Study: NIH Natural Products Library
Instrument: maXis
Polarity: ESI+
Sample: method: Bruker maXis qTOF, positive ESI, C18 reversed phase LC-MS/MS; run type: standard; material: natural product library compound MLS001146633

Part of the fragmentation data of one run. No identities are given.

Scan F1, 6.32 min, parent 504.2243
MZ        Int.
===================
188.0738  64.1
200.1118  59.0
262.7193  57.7
269.9984  59.0
287.1404  73.1
287.9605  70.5
348.8919  66.7
371.1576  100.0
421.2260  93.6
443.1761  71.8

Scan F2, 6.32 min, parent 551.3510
MZ        Int.
===================
156.0805  10.6
157.0891  5.2
169.0850  5.2
171.0614  5.1
199.0888  6.8
287.1495  5.4
331.1618  6.9
465.2450  10.0
493.2703  8.1
551.3556  100.0

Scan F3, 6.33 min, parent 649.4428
MZ        Int.
===================
155.0687  6.3
277.2610  6.3
329.2070  9.4
337.1081  7.3
482.2663  6.1
507.3598  7.4
537.1991  7.1
545.3718  6.0
640.9500  6.8
649.4496  100.0

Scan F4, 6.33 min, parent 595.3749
MZ        Int.
===================
98.1266   64.2
162.0986  67.1
257.1105  65.7
287.1506  64.2
301.1414  100.0
347.1803  61.2
371.1741  62.7
418.4098  92.5
471.7966  73.1
538.3945  70.2

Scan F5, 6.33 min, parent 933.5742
MZ        Int.
===================
158.9667  14.2
339.8250  14.2
351.3200  16.6
419.1864  36.6
507.8575  13.4
537.3982  100.0
538.3947  64.8
539.3986  44.5
540.4099  21.5
680.2108  14.2

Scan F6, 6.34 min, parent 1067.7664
MZ        Int.
===================
297.3095  23.6
371.1588  23.1
436.8097  22.1
444.8117  24.0
508.1222  21.2
537.4075  39.4
553.0303  20.7
553.3721  100.0
554.3785  51.9
668.8236  24.0

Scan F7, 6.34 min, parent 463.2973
MZ        Int.
===================
107.0858  65.0
107.9671  67.5
156.0716  58.8
172.1004  67.5
219.2462  67.5
252.1024  77.5
337.1593  100.0
371.8109  82.5
377.1995  60.0
419.1740  71.3

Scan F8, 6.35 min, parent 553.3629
MZ        Int.
===================
149.0123  11.4
155.0564  10.4
199.0933  15.3
200.0949  10.4
283.2620  10.9
303.1551  9.9
358.9453  12.8
465.2542  10.4
551.3557  100.0
551.4211  12.1

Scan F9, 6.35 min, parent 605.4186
MZ        Int.
===================
129.9918  6.5
216.9361  7.0
336.7431  6.2
373.1787  6.4
388.8811  6.4
441.9164  7.2
537.3969  10.9
538.4045  9.6
561.6953  7.7
605.4270  100.0

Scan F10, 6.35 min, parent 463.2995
MZ        Int.
===================
127.0410  12.3
168.0825  10.5
177.0919  10.7
190.9893  10.7
244.1430  10.7
254.0213  12.3
383.1642  10.9
405.4559  10.5
414.6691  10.9
463.3021  100.0

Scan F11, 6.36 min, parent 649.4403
MZ        Int.
===================
107.9777  78.0
171.1020  67.8
202.9970  67.8
371.1755  100.0
372.1721  76.3
425.1052  57.6
443.1347  50.8
533.3362  59.3
644.9677  45.8
646.4647  49.2

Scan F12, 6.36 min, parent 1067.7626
MZ        Int.
===================
313.1810  49.3
371.1606  48.5
464.2020  34.6
472.1040  37.5
509.7975  46.3
519.1375  33.8
537.3879  37.5
553.3635  100.0
652.8463  33.8
719.3256  33.8

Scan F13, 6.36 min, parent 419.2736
MZ        Int.
===================
152.1458  96.8
165.9733  74.2
199.0998  74.2
240.2989  72.6
249.8923  79.0
290.9101  74.2
307.0034  67.7
376.1315  100.0
391.6530  71.0
404.1265  79.0

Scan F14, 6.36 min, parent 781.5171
MZ        Int.
===================
189.0551  44.4
202.8722  34.3
238.9033  34.3
265.1446  36.1
371.1632  54.6
447.8606  42.6
537.4006  68.5
693.2765  37.0
758.3542  49.1
781.5281  100.0

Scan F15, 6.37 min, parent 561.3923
MZ        Int.
===================
169.1059  4.6
176.0710  3.9
288.9208  4.4
361.2340  4.9
367.1859  3.9
433.4845  4.4
446.1395  3.7
498.1938  3.8
531.0909  3.7
561.3985  100.0

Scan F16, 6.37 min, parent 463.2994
MZ        Int.
===================
215.0845  98.0
218.0779  90.4
256.9767  92.3
337.1605  86.5
343.3123  84.6
378.2091  100.0
385.2961  98.0
401.1719  78.8
420.1819  84.6
461.3034  90.4

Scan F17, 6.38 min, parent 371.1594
MZ        Int.
===================
144.0805  80.9
158.9191  70.2
195.1763  91.5
196.0643  80.9
235.1772  65.9
255.2313  78.7
283.2653  100.0
286.2342  65.9
324.3108  76.6
324.3359  70.2

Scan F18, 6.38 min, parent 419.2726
MZ        Int.
===================
96.9316   19.0
216.9947  22.3
275.8446  13.4
293.1377  12.1
309.0923  13.4
321.1465  13.4
361.1772  12.5
376.1219  13.0
417.2547  13.0
419.2752  100.0

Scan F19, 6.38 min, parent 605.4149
MZ        Int.
===================
197.0186  17.8
236.1366  18.3
238.8848  17.0
241.7883  17.0
306.9545  17.0
357.1451  16.5
539.3929  17.4
599.6794  17.8
603.4088  20.9
605.4216  100.0

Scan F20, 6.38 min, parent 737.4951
MZ        Int.
===================
287.8831  10.8
296.1030  10.8
348.8216  12.7
372.1660  10.5
384.8490  11.7
403.1828  11.5
483.3269  10.3
486.9259  13.2
537.4163  11.0
737.5038  100.0

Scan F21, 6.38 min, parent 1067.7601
MZ        Int.
===================
313.1794  31.6
345.1180  16.5
372.1644  16.2
477.2945  18.4
507.1511  16.5
538.4193  16.5
553.3798  100.0
554.3164  27.9
554.3687  20.2
772.0351  16.2

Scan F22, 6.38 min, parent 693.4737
MZ        Int.
===================
127.0406  11.4
129.9804  9.7
310.0693  10.2
349.2195  11.7
394.8420  9.5
638.6498  11.4
644.3460  9.7
661.3765  10.7
668.1655  10.2
693.4759  100.0

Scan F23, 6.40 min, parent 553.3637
MZ        Int.
===================
128.0790  22.8
155.0662  25.6
171.0632  21.7
252.9406  25.6
297.2752  25.6
371.1651  40.6
384.9073  22.8
452.7849  29.4
551.3545  100.0
553.3627  23.9

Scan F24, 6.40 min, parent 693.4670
MZ        Int.
===================
145.1047  60.6
288.9375  85.2
328.2183  63.9
339.9425  65.6
406.2936  63.9
531.2603  77.0
580.1312  62.3
596.2771  100.0
650.4833  63.9
688.5989  62.3

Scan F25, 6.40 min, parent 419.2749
MZ        Int.
===================
130.1188  39.3
138.9900  52.7
139.1823  35.7
160.9603  49.1
293.1307  33.9
306.1006  42.8
333.2276  32.2
372.9824  40.2
417.3195  40.2
419.2777  100.0

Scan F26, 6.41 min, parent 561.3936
MZ        Int.
===================
268.9203  33.6
268.9562  29.9
284.1434  38.8
307.8965  29.1
308.8472  38.1
357.1524  25.4
371.1742  30.6
397.3332  32.1
530.3112  26.1
561.3985  100.0

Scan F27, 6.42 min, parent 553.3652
MZ        Int.
===================
99.0415   74.7
171.0655  66.7
311.3075  56.0
313.1795  84.0
329.9477  53.3
371.1895  54.7
457.4384  69.3
465.2571  48.0
507.2657  56.0
551.3591  100.0

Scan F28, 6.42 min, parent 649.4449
MZ        Int.
===================
216.9125  6.8
303.2415  6.8
323.2577  7.3
357.2277  8.3
467.3329  7.3
512.6636  7.5
545.3672  7.2
611.4185  7.2
629.4183  8.3
649.4472  100.0

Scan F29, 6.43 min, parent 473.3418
MZ        Int.
===================
116.0073  100.0
130.0666  62.7
190.9534  84.7
257.1201  88.1
305.1570  72.8
338.3261  79.6
367.1856  69.5
379.1035  76.3
419.4323  67.8
426.2629  81.3

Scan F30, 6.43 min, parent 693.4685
MZ        Int.
===================
128.9680  40.6
142.9741  64.8
216.9477  41.7
262.2163  48.3
311.2934  41.7
345.2361  47.2
369.1677  43.9
371.1678  100.0
537.3987  95.6
607.4191  51.7

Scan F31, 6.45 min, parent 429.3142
MZ        Int.
===================
145.1022  51.0
202.1100  44.9
255.1133  43.9
288.0554  37.8
311.2967  100.0
324.3175  36.7
330.9713  40.8
368.3953  38.8
369.1520  38.8
372.1715  43.9

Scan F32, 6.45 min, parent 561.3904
MZ        Int.
===================
129.9621  6.3
231.0956  6.6
281.2953  5.8
317.0149  7.8
365.0907  5.8
420.1352  9.0
443.1549  8.2
471.2128  6.3
517.2700  7.3
561.3979  100.0

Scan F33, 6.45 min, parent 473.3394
MZ        Int.
===================
121.9640  44.0
128.9928  46.0
132.0822  63.0
154.0961  47.0
225.0273  40.0
294.9632  34.0
367.1853  42.0
417.7624  36.0
462.1966  39.0
473.3404  100.0

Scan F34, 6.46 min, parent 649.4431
MZ        Int.
===================
109.0783  25.4
309.8691  27.2
372.1561  27.2
419.9090  23.7
457.1571  31.4
519.1956  24.3
528.9412  37.9
538.4126  26.6
647.3900  26.0
649.4468  100.0

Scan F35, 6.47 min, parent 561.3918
MZ        Int.
===================
128.9566  3.5
208.1732  3.4
261.0926  3.4
336.1476  3.8
374.3094  3.3
376.8435  3.4
493.0755  3.3
557.0485  3.4
559.3949  3.4
561.3959  100.0

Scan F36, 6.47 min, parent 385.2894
MZ        Int.
===================
156.9330  34.8
242.0859  100.0
242.9499  32.6
257.1112  55.6
259.1117  32.6
275.1086  37.8
276.1263  44.4
285.1136  28.9
312.1295  28.9
385.2939  46.7

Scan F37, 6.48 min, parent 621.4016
MZ        Int.
===================
240.2122  48.3
240.9639  45.7
242.9485  59.5
410.3271  44.8
537.3882  50.0
538.4034  100.0
578.3129  56.9
579.3383  82.8
619.4305  65.5
621.4073  81.9

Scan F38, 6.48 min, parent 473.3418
MZ        Int.
===================
122.0563  53.9
130.0619  31.7
132.0813  44.2
144.0803  54.8
195.0510  41.4
299.1138  28.9
303.0126  33.6
335.9542  43.3
350.8798  54.8
473.3457  100.0

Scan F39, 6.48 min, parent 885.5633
MZ        Int.
===================
201.0137  25.3
366.1411  28.8
371.1654  100.0
389.1828  29.4
433.8072  32.2
537.3821  80.8
538.4006  68.5
539.4061  28.8
543.0871  31.5
883.5974  25.3

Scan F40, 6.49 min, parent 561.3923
MZ        Int.
===================
147.0002  29.3
279.0870  21.2
283.8887  18.5
316.9127  22.3
371.1822  21.2
432.1802  23.9
448.0713  32.1
448.2903  26.1
553.9393  23.9
561.3937  100.0

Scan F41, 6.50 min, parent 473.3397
MZ        Int.
===================
137.0912  7.3
159.0909  7.6
166.9491  7.6
171.0344  8.5
227.8519  11.8
259.3111  8.3
323.2257  7.6
347.1509  6.1
443.8389  8.3
473.3458  100.0

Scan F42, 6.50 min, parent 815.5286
MZ        Int.
===================
297.2400  21.4
301.1411  16.5
302.1337  15.4
303.2036  14.4
306.1879  16.1
343.2202  15.8
416.8362  15.1
537.3937  100.0
538.4017  26.0
539.4143  16.5

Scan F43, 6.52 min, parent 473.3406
MZ        Int.
===================
132.0796  4.2
145.0904  4.5
192.9858  4.4
221.0623  4.9
349.2750  4.0
365.1443  4.1
375.0995  4.7
420.9133  4.6
432.1551  3.9
473.3459  100.0

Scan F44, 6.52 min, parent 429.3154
MZ        Int.
===================
125.0652  9.2
175.1294  7.6
214.1426  6.2
261.9135  6.0
311.3007  6.6
313.2982  8.2
345.1104  8.3
369.1486  6.0
384.0722  8.2
429.3192  100.0

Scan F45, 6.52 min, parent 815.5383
MZ        Int.
===================
127.0001  16.7
155.0613  16.3
252.9121  18.9
297.2487  17.8
339.1613  17.4
394.9604  21.9
414.7823  17.4
537.3921  100.0
538.3925  47.4
540.4020  18.9

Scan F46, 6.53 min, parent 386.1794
MZ        Int.
===================
129.1014  22.8
129.9803  21.7
220.9884  28.3
242.0812  32.8
244.0744  25.6
255.0849  21.7
257.1051  100.0
259.1187  24.4
275.1176  21.7
331.2722  25.0

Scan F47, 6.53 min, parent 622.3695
MZ        Int.
===================
170.9341  52.0
240.9600  47.0
242.9490  69.6
537.3992  53.9
538.4189  92.1
580.3391  50.0
581.3303  49.0
619.4351  100.0
619.5706  48.0
620.4438  77.4

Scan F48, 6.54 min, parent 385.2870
MZ        Int.
===================
164.1856  24.1
184.9560  35.2
216.0660  34.5
232.1012  37.2
242.0836  35.9
257.1059  100.0
257.9632  24.8
275.1217  57.9
285.0901  32.4
373.7667  24.8

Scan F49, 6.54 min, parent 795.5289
MZ        Int.
===================
320.8608  14.8
418.8371  20.4
439.1336  16.4
490.7404  17.2
537.3937  32.8
538.4013  26.4
540.4003  14.8
730.6478  16.0
792.5355  16.8
795.5347  100.0

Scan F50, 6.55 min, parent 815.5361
MZ        Int.
===================
123.9414  22.4
305.1609  23.0
305.1888  29.3
371.1642  25.3
372.1600  32.8
537.3967  100.0
538.3926  44.8
539.3949  44.8
752.5000  23.6
811.5640  24.7

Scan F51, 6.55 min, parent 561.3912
MZ        Int.
===================
215.8291  66.7
262.2226  78.8
273.1798  74.2
302.1713  69.7
315.1679  65.1
322.8711  60.6
445.2356  63.6
463.2884  74.2
497.8379  74.2
561.3837  100.0

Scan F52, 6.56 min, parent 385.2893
MZ        Int.
===================
149.0316  16.0
155.9771  14.4
223.1237  14.7
250.2477  11.8
256.1054  12.1
257.1124  40.9
258.1116  40.3
263.1356  13.7
275.1190  27.8
385.2931  100.0

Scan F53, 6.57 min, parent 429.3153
MZ        Int.
===================
98.9781   37.7
121.9684  34.0
311.2871  36.8
311.3109  43.4
312.2879  31.1
312.3125  30.2
315.9494  42.5
364.1826  31.1
409.2194  42.5
429.3160  100.0

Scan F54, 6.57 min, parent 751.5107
MZ        Int.
===================
135.0018  9.1
182.8858  7.9
330.8738  8.7
352.3391  7.9
495.2393  11.7
537.3820  23.2
538.4175  13.3
553.0209  7.7
685.8076  7.3
751.5163  100.0

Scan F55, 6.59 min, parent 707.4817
MZ        Int.
===================
129.9940  6.4
200.1063  5.3
310.3146  6.7
332.9553  5.5
345.3546  6.0
371.1858  6.2
606.7083  5.8
705.0590  7.4
705.4872  5.0
707.4915  100.0

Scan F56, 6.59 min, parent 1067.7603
MZ        Int.
===================
314.1796  17.1
352.1451  17.5
510.6559  17.5
537.3970  30.8
538.3879  22.2
553.3695  100.0
554.3712  44.0
555.3676  24.4
618.8130  18.8
671.9313  20.1

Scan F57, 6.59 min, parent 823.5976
MZ        Int.
===================
296.6854  8.8
360.0131  8.6
371.1551  7.8
463.0490  7.8
507.5214  6.9
536.7889  9.2
537.3958  100.0
538.3987  41.8
539.3982  16.3
540.4078  6.9

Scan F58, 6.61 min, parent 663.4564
MZ        Int.
===================
275.0484  4.8
356.3029  4.7
359.8318  4.4
415.8531  5.2
426.3986  5.6
522.2759  4.3
575.4431  4.7
578.1676  4.4
603.5211  4.8
663.4655  100.0

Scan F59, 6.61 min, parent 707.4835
MZ        Int.
===================
221.9095  62.5
343.2163  64.1
371.1606  100.0
372.1565  62.5
373.1862  59.4
483.4974  62.5
504.3206  73.4
523.8047  79.7
578.1198  68.8
609.8104  59.4

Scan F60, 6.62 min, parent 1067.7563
MZ        Int.
===================
296.8995  15.9
313.1839  32.1
314.1796  30.9
362.9381  16.8
519.6815  17.7
537.3857  27.9
553.3690  100.0
554.3760  40.6
555.3589  23.7
556.3821  21.0

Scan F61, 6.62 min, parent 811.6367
MZ        Int.
===================
199.1305  25.1
226.9604  24.0
295.1208  25.1
297.2416  25.7
298.2473  26.2
399.8167  29.1
441.7864  29.6
537.3890  100.0
538.3876  52.5
763.8445  36.3

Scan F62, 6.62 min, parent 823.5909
MZ        Int.
===================
128.9567  31.5
247.1280  31.5
311.2513  55.0
320.8468  26.9
388.9044  36.2
420.8725  29.5
537.3928  100.0
538.3923  53.7
539.4158  26.9
592.8074  35.6

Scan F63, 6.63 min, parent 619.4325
MZ        Int.
===================
222.9423  5.4
234.9755  4.1
242.9568  5.3
363.1729  4.9
409.1441  4.5
437.2483  3.9
495.2169  4.3
537.4097  10.5
577.3380  5.5
619.4380  100.0

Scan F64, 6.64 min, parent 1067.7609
MZ        Int.
===================
313.1834  43.5
381.3581  16.7
479.6797  17.0
538.4082  18.0
551.4680  16.7
553.3820  100.0
554.3787  59.5
555.3757  19.7
591.0153  17.7
702.8300  19.0

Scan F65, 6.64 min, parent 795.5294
MZ        Int.
===================
169.1289  72.4
189.0412  72.4
217.1059  75.8
218.9632  100.0
279.0600  75.8
535.3775  72.4
537.3914  74.1
543.8713  84.5
782.3542  77.6
782.8999  88.0

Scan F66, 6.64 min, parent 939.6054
MZ        Int.
===================
110.8607  6.6
177.1235  6.9
365.2007  8.7
403.6980  6.6
425.0817  9.1
425.2144  100.0
426.2188  23.6
537.3978  52.4
538.4048  19.5
539.4042  11.7

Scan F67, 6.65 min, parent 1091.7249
MZ        Int.
===================
240.9630  26.9
242.9600  25.8
324.8805  18.8
409.1369  42.8
411.1476  22.5
440.1644  19.9
537.4009  36.5
576.5507  18.4
577.3342  100.0
579.3411  64.2

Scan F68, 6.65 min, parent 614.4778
MZ        Int.
===================
160.9195  51.2
240.9596  100.0
253.0132  54.6
329.1238  79.1
343.1349  57.0
371.2353  61.6
409.1521  59.3
467.3756  51.2
494.7033  51.2
547.2695  72.1

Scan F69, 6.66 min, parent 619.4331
MZ        Int.
===================
164.9797  4.8
216.9830  8.5
240.9540  7.6
242.9672  7.1
331.1107  5.0
409.1458  6.4
463.1771  4.9
574.0732  4.9
577.3357  6.9
619.4384  100.0

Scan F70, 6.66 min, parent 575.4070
MZ        Int.
===================
218.0571  7.5
240.9570  6.0
242.9561  5.0
332.8751  4.2
371.1638  5.0
380.1387  5.1
409.1508  4.4
431.3401  4.1
539.8222  5.0
575.4114  100.0

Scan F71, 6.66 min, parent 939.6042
MZ        Int.
===================
248.0642  7.7
339.2344  9.4
421.2260  9.7
425.2147  100.0
426.2166  16.6
434.9189  8.7
537.3947  71.6
538.3985  22.7
539.4039  16.1
592.8990  7.7

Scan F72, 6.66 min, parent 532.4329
MZ        Int.
===================
140.1442  76.8
143.0269  76.8
162.9768  76.8
164.9209  87.5
222.9958  91.1
266.9394  100.0
349.2116  89.3
388.2294  80.4
420.1416  91.1
530.4163  87.5

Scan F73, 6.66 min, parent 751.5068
MZ        Int.
===================
157.1051  89.8
240.9694  84.8
243.1640  71.2
336.1436  74.6
420.9702  71.2
471.0229  71.2
539.5725  100.0
541.3771  72.9
630.5670  71.2
709.3190  72.9

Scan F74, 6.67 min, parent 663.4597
MZ        Int.
===================
184.8938  32.2
222.8383  33.0
242.9561  39.3
313.2060  33.9
320.8751  33.9
477.2722  30.3
548.7372  52.7
576.4218  33.9
661.4525  42.0
663.4680  100.0

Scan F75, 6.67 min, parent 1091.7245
MZ        Int.
===================
240.9582  20.0
344.2493  18.6
409.1506  29.6
411.1337  20.7
539.4246  18.6
577.3348  100.0
578.3431  49.6
579.3314  48.2
580.3399  33.2
642.3058  18.2

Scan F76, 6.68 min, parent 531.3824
MZ        Int.
===================
115.0169  9.5
137.9173  7.2
144.0160  11.3
203.1472  7.4
237.0090  7.6
283.7143  8.0
385.1887  7.6
422.9576  7.2
483.1475  7.6
531.3878  100.0

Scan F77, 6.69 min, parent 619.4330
MZ        Int.
===================
134.9510  29.2
240.9579  70.3
242.9600  35.4
409.1436  45.8
527.0212  24.5
537.3955  35.4
538.3866  25.0
577.3464  57.8
579.3357  34.4
619.4399  100.0

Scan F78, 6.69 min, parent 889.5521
MZ        Int.
===================
111.0642  12.0
271.1477  11.8
313.1681  12.3
373.1594  12.0
374.3099  12.0
517.1439  13.6
517.3431  12.0
537.3956  100.0
538.4093  38.5
539.3890  17.4

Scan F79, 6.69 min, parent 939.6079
MZ        Int.
===================
164.9875  20.4
217.0768  22.6
240.9348  21.7
257.9315  20.4
260.8678  22.6
365.1939  31.1
425.2184  100.0
532.7939  22.1
537.3967  25.1
538.4025  21.3

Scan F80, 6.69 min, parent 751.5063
MZ        Int.
===================
111.9217  27.1
132.0352  25.2
236.1515  34.8
342.9658  31.0
343.2238  30.3
457.2726  29.0
537.3820  52.2
639.1830  27.7
662.2930  33.5
751.5164  100.0

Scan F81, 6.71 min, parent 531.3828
MZ        Int.
===================
125.0876  4.5
143.0198  9.7
234.9971  5.6
322.1356  4.4
385.1853  5.3
386.1859  4.6
457.7585  4.7
469.3969  5.2
477.0689  4.9
531.3892  100.0

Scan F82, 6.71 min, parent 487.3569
MZ        Int.
===================
212.9679  5.3
222.1590  4.9
312.7283  5.6
320.3342  6.0
323.7737  6.0
383.1507  9.3
434.4842  5.5
437.1974  5.3
444.3426  5.2
487.3586  100.0

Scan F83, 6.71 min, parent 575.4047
MZ        Int.
===================
149.0246  98.2
186.9594  65.4
222.9517  78.2
240.9610  98.2
277.2085  100.0
348.2460  67.3
371.1595  65.4
374.7494  67.3
409.1477  65.4
573.3308  80.0

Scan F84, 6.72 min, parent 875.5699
MZ        Int.
===================
189.1210  21.0
226.9538  47.3
361.1780  23.7
365.1332  27.4
431.8414  22.0
537.3912  90.9
538.3994  100.0
539.3858  39.8
539.4258  24.2
642.7765  21.0

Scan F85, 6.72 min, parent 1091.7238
MZ        Int.
===================
226.9547  22.2
240.9560  17.1
409.1504  24.5
411.1480  48.1
534.7028  13.4
577.3354  100.0
578.3392  39.0
579.3363  41.1
580.3416  31.3
869.4718  13.4

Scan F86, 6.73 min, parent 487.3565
MZ        Int.
===================
140.1445  4.5
179.8653  4.5
228.1316  5.8
237.1103  6.6
289.1646  5.7
356.7393  4.9
359.9418  3.8
454.7824  7.1
485.7237  5.1
487.3612  100.0

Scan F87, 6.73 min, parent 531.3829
MZ        Int.
===================
103.0044  42.8
143.0161  69.2
147.0800  28.9
257.1046  33.3
274.1220  34.6
373.8791  23.9
385.1753  27.1
403.1919  28.3
438.2717  26.4
531.3876  100.0

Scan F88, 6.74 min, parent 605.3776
MZ        Int.
===================
95.0888   40.4
218.9372  38.6
238.8574  43.0
385.1735  42.1
500.3645  39.5
509.6765  50.9
537.3912  100.0
538.3981  56.2
539.4006  62.3
603.4070  57.9

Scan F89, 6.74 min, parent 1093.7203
MZ        Int.
===================
240.9617  19.2
409.1499  31.2
411.1452  19.2
575.3531  15.0
577.3337  100.0
578.3456  63.8
579.3283  47.5
580.2472  15.2
580.3464  22.0
581.3350  16.8

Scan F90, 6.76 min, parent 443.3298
MZ        Int.
===================
143.8536  4.8
222.9722  4.9
257.1042  5.6
259.1155  5.6
261.1317  5.2
262.1326  5.5
293.9935  5.0
311.2970  4.9
420.2806  4.5
443.3349  100.0

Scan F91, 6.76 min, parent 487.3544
MZ        Int.
===================
140.1420  75.0
165.0846  88.7
172.0822  72.7
273.0123  90.9
305.1612  90.9
341.7908  93.2
363.2946  100.0
385.1808  81.8
401.1789  77.3
406.7431  70.5

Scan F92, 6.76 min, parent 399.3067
MZ        Int.
===================
130.1619  7.7
217.1090  7.9
245.7564  8.4
283.2589  8.4
284.2676  5.3
323.1468  15.1
346.1576  8.4
358.1499  4.8
360.4285  3.3
399.3118  100.0

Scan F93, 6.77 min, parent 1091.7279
MZ        Int.
===================
240.9598  14.2
292.8072  8.7
409.1570  10.4
411.1453  12.2
538.3832  11.1
541.3265  9.2
577.3335  100.0
578.3430  32.5
579.3323  26.2
941.7534  8.3

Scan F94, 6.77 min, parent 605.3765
MZ        Int.
===================
125.0963  28.3
301.2174  28.3
349.1598  30.2
389.1596  28.3
537.3932  100.0
538.3942  37.7
538.8796  34.0
539.3964  39.6
571.3729  34.6
603.4093  66.0

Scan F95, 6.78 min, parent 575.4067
MZ        Int.
===================
143.0147  8.3
150.9379  7.6
168.9429  7.8
185.0863  11.2
240.9643  16.2
277.8118  7.4
317.1467  7.8
409.1334  8.3
562.9037  8.1
575.4142  100.0

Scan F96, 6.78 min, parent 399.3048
MZ        Int.
===================
122.1423  9.9
214.1749  9.2
229.1065  9.5
246.7436  6.8
283.2661  7.4
302.2999  8.1
309.2744  11.0
336.0862  8.3
380.1394  12.4
399.3086  100.0

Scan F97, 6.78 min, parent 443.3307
MZ        Int.
===================
176.8220  21.1
194.1573  27.6
225.1203  27.6
245.0115  19.5
284.7849  11.4
317.1503  11.9
384.3028  21.1
385.1695  37.3
443.3369  100.0

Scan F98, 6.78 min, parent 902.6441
MZ        Int.
===================
194.1213  34.6
249.1850  36.2
273.7300  37.0
385.1808  85.1
385.2242  41.7
386.1831  66.2
388.2511  61.4
391.2892  39.4
537.4124  100.0
767.5406  33.9

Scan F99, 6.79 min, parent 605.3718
MZ        Int.
===================
160.9353  39.6
173.0812  34.4
192.8146  40.9
234.9607  27.3
243.2172  27.3
388.1203  24.0
403.1470  31.2
537.3973  100.0
538.4011  61.0
570.3654  31.2

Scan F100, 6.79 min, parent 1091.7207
MZ        Int.
===================
240.9569  38.5
241.9605  18.6
409.1462  22.4
410.1531  21.9
411.1472  16.6
577.3364  100.0
578.3467  46.9
579.3367  61.0
579.3931  15.8
580.3308  32.4
